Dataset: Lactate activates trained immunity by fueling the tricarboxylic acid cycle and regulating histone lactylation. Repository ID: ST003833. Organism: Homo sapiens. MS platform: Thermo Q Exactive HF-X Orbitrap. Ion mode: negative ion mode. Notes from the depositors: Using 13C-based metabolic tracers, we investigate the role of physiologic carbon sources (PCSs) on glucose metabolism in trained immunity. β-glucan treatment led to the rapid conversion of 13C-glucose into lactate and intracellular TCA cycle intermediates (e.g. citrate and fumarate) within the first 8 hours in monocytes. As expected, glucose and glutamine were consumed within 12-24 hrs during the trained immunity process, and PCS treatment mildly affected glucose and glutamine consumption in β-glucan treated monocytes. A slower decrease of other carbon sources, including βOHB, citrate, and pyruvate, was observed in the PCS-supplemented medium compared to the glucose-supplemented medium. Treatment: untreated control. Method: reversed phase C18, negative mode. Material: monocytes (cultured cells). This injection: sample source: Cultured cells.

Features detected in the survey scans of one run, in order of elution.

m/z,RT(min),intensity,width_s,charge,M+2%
145.051,14.63,8.1e3,3,-,-
96.970,14.64,4.4e4,4,-,-
140.987,14.67,7.2e4,2,-,-
102.949,14.67,4.9e4,1,-,-
124.041,14.67,4.2e4,13,-,-
127.015,14.67,2.7e4,5,-,-
96.960,14.67,1.8e4,3,-,-
111.020,14.67,3.6e4,4,-,-
88.988,14.68,5.6e4,2,-,-
144.944,14.68,1.5e4,68,-,-
102.949,14.70,5.2e4,3,-,-
101.025,14.70,4.4e4,2,-,-
76.970,14.70,2.6e4,6,-,-
96.978,14.70,5.9e3,12,-,-
119.035,14.70,2.5e4,2,-,-
116.036,14.70,2.3e4,22,-,-
138.988,14.70,1.4e4,6,-,-
151.062,14.70,4.6e3,5,-,-
96.960,14.71,1.9e4,12,-,-
102.949,14.73,5.0e4,2,-,-
101.025,14.73,4.2e4,3,-,-
76.970,14.73,2.2e4,1,-,-
112.052,14.75,6.9e4,1,-,-
76.970,14.76,2.5e4,2,-,-
105.020,14.77,2.5e4,7,-,-
112.986,14.77,4.7e4,5,-,-
126.031,14.77,2.8e4,8,-,-
145.051,14.77,7.1e3,3,-,-
96.970,14.78,4.4e4,7,-,-
140.986,14.78,6.9e4,1,-,-
111.020,14.78,3.6e4,13,-,-
76.970,14.79,2.5e4,2,-,-
105.020,14.79,2.4e4,7,-,-
102.949,14.81,5.2e4,4,-,-
112.986,14.82,4.3e4,2,-,-
96.970,14.82,4.2e4,9,-,-
101.025,14.84,4.3e4,5,-,-
102.949,14.85,5.2e4,5,1,-
112.052,14.86,7.0e4,4,-,-
112.986,14.86,4.5e4,1,-,-
76.970,14.86,2.3e4,3,-,-
112.986,14.87,4.4e4,1,-,-
145.051,14.87,7.3e3,3,-,-
76.970,14.88,2.6e4,3,-,-
140.987,14.88,7.0e4,3,-,-
112.986,14.88,4.9e4,3,-,-
102.949,14.89,5.5e4,3,-,-
151.061,14.89,4.7e3,3,-,-
119.035,14.89,2.5e4,2,-,-
138.988,14.89,1.2e4,2,-,-
94.981,14.92,1.5e5,2,-,-
140.986,14.92,7.1e4,2,-,-
101.025,14.93,4.6e4,4,-,-
76.970,14.93,2.3e4,3,-,-
102.949,14.94,5.6e4,3,-,-
112.986,14.95,4.4e4,3,-,-
119.035,14.96,2.8e4,2,-,-
140.986,14.97,7.2e4,2,-,-
76.970,14.98,2.1e4,3,-,-
124.041,14.98,4.5e4,8,-,-
